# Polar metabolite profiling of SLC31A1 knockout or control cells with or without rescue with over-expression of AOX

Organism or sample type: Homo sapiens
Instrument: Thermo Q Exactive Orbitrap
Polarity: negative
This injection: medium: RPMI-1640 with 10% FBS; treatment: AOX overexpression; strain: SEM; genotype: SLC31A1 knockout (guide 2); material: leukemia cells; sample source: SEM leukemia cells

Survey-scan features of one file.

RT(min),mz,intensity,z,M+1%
7.64,319.067,4.9e5,-,-
7.64,183.000,4.0e5,-,-
7.64,331.048,1.8e5,-,-
7.64,173.046,1.7e5,-,-
7.64,87.045,1.4e5,-,-
7.64,125.007,1.4e5,-,-
7.64,84.009,1.2e5,-,-
7.64,262.018,9.5e4,-,-
7.64,476.073,8.7e4,-,-
7.66,80.965,9.9e5,-,-
7.66,391.089,7.0e5,1,21
7.66,191.056,5.1e5,-,-
7.66,363.075,4.8e5,-,-
7.66,419.084,3.0e5,1,21
7.66,86.025,2.8e5,-,-
7.66,123.056,2.2e5,-,-
7.66,449.075,1.9e5,-,-
7.66,179.056,1.6e5,-,-
7.66,377.053,1.5e5,-,-
7.66,362.079,1.2e5,-,-
7.66,396.971,1.1e5,-,-
7.66,475.054,1.0e5,-,-
7.66,161.046,9.1e4,-,-
7.66,379.069,9.0e4,-,-
7.66,247.995,7.8e4,-,-
7.69,201.041,1.1e6,1,9
7.69,381.049,8.8e5,1,11
7.69,249.062,6.3e5,-,-
7.69,389.073,6.0e5,1,18
7.69,362.042,5.6e5,-,-
7.69,276.041,5.1e5,-,-
7.69,362.054,4.5e5,1,23
7.69,131.018,4.0e5,-,-
7.69,477.070,3.8e5,1,21
7.69,223.046,3.4e5,-,-
7.69,376.050,3.3e5,-,-
7.69,327.048,3.1e5,-,-
7.69,160.992,2.8e5,-,-
7.69,295.068,2.7e5,1,5
7.69,111.020,2.3e5,-,-
7.69,395.064,2.1e5,-,-
7.69,100.040,2.0e5,-,-
7.69,249.042,1.9e5,-,-
7.69,445.100,1.8e5,-,-
7.69,116.983,1.6e5,-,-
7.69,351.075,1.4e5,-,-
7.69,145.051,1.3e5,-,-
7.69,351.038,1.2e5,-,-
7.69,229.959,1.1e5,-,-
7.69,413.095,1.0e5,-,-
7.69,405.086,9.2e4,-,-
7.69,433.064,8.7e4,-,-
7.69,388.089,8.1e4,-,-
7.71,362.056,1.4e5,-,-
7.71,402.992,6.9e4,-,-
7.71,287.053,4.4e5,-,-
7.71,353.009,2.6e5,-,-
7.71,283.067,2.6e5,-,-
7.71,377.035,1.6e5,-,-
7.71,192.040,1.5e5,-,-
7.71,258.023,1.5e5,-,-
7.71,372.079,1.4e5,-,-
7.71,365.073,1.4e5,-,-
7.71,336.074,1.0e5,-,-
7.71,273.061,1.0e5,-,-
7.73,459.100,1.2e5,-,-
7.74,174.013,6.3e5,-,-
7.74,163.016,6.3e5,-,-
7.74,71.014,4.9e5,-,-
7.74,263.041,2.8e5,-,-
7.74,425.094,2.7e5,-,-
7.74,349.015,2.4e5,1,30
7.74,305.024,1.6e5,-,-
7.74,227.202,1.4e5,-,-
7.74,255.063,1.2e5,-,-
7.74,156.002,1.2e5,-,-
7.74,448.079,1.0e5,-,-
7.74,269.030,8.3e4,-,-
7.74,465.106,7.4e4,-,-
7.74,244.023,7.2e4,-,-
7.76,171.066,9.8e4,-,-
7.76,216.051,8.3e4,-,-
7.79,167.021,4.3e5,-,-
7.79,267.072,2.5e5,-,-
7.79,266.999,1.6e5,-,-
7.79,353.037,1.4e5,-,-
7.79,321.083,1.4e5,-,-
7.79,163.010,1.3e5,-,-
7.79,447.077,1.0e5,-,-
7.79,284.054,8.4e4,-,-
7.79,383.084,7.0e4,-,-
7.79,231.032,6.8e4,-,-
7.81,365.013,2.2e5,-,-
7.81,397.063,9.0e4,-,-
7.81,336.062,1.5e6,-,-
7.81,291.053,1.2e6,-,-
7.81,366.073,8.5e5,-,-
7.81,446.991,5.5e5,1,17
7.81,515.034,4.8e5,1,11
7.81,163.048,2.9e5,-,-
7.81,290.057,2.6e5,-,-
7.81,247.063,1.9e5,-,-
7.81,220.984,1.9e5,-,-
7.81,441.089,1.6e5,-,-
7.81,395.045,1.3e5,-,-
7.81,275.022,1.2e5,-,-
7.81,209.990,1.1e5,-,-
7.81,399.096,1.1e5,-,-
7.81,222.981,9.8e4,-,-
7.81,309.083,9.8e4,-,-
7.81,540.070,7.5e4,-,-
7.81,387.078,7.4e4,-,-
7.81,258.034,6.7e4,-,-
7.83,341.075,9.4e4,-,-
7.84,117.019,1.1e6,-,-
7.84,201.052,1.0e6,-,-
7.84,211.001,5.9e5,-,-
7.84,292.068,2.9e5,-,-
7.84,212.057,2.4e5,-,-
7.84,166.032,1.8e5,-,-
7.84,365.084,1.4e5,-,-
7.84,345.067,1.4e5,-,-
7.84,359.084,1.1e5,-,-
7.84,352.057,9.5e4,-,-
7.84,250.065,8.2e4,-,-
7.84,317.015,8.0e4,-,-
7.84,246.061,7.3e4,-,-
7.84,395.084,7.2e4,-,-
7.86,185.009,1.5e6,-,-
7.86,354.069,3.5e5,-,-
7.86,371.030,2.3e5,-,-
7.86,72.993,2.2e5,-,-
7.86,394.009,1.5e5,-,-
7.86,381.067,1.5e5,-,-
7.86,417.067,1.5e5,-,-
7.86,488.042,1.3e5,-,-
7.86,368.089,1.2e5,-,-
7.86,291.008,9.1e4,-,-
7.86,455.115,8.1e4,-,-
7.89,99.009,1.4e6,-,-
7.89,87.009,1.3e6,-,-
7.89,71.014,1.1e6,-,-
7.89,219.051,1.0e6,-,-
7.89,105.008,5.3e5,-,-
7.89,189.004,4.0e5,-,-
7.89,103.007,4.0e5,-,-
7.89,133.014,3.6e5,-,-
7.89,197.808,3.6e5,-,-
7.89,361.078,3.5e5,-,-
7.89,195.811,3.2e5,-,-
7.89,124.988,2.9e5,-,-
7.89,369.086,2.7e5,1,9
7.89,293.069,2.5e5,-,-
7.89,351.056,2.4e5,-,-
7.89,103.031,2.3e5,-,-
7.89,357.068,2.1e5,-,-
7.89,102.976,1.9e5,-,-
7.89,322.002,1.6e5,-,-
7.89,260.993,1.4e5,-,-
7.89,244.023,1.2e5,-,-
7.89,233.156,1.0e5,-,-
7.89,284.054,8.7e4,-,-
7.91,263.058,1.0e6,1,9
7.91,316.991,6.3e5,1,7
7.91,418.996,2.8e5,1,13
7.91,391.001,2.4e5,-,-
7.91,329.073,1.5e6,1,15
7.91,228.994,1.1e6,-,-
7.91,213.982,5.9e5,-,-
7.91,323.009,5.4e5,1,11
7.91,162.970,5.3e5,-,-
7.91,487.040,4.7e5,-,-
7.91,459.045,4.6e5,1,18
7.91,163.014,3.4e5,-,-
7.91,343.034,3.3e5,-,-
7.91,489.055,2.1e5,-,-
7.91,393.068,1.9e5,-,-
7.91,325.024,1.7e5,-,-
7.91,431.051,1.7e5,-,-
7.91,350.976,1.5e5,-,-
7.91,485.029,1.5e5,-,-
7.91,325.059,1.4e5,-,-
7.91,247.027,1.3e5,-,-
7.93,320.998,1.4e6,-,-
7.94,189.041,5.3e5,-,-
7.94,249.042,4.6e5,-,-
7.94,295.013,4.0e5,1,34
7.94,381.080,1.8e5,-,-
7.94,248.048,1.7e5,-,-
7.94,229.036,1.5e5,-,-
7.96,155.000,1.0e6,-,-
7.96,321.047,8.9e5,-,-
7.96,338.078,5.6e5,-,-
7.96,312.066,3.3e5,-,-
7.96,369.003,2.6e5,-,-
7.96,403.556,2.5e5,-,-
7.96,469.030,2.4e5,-,-
7.96,228.000,2.4e5,-,-
7.96,323.026,2.0e5,-,-
7.96,333.084,1.9e5,-,-
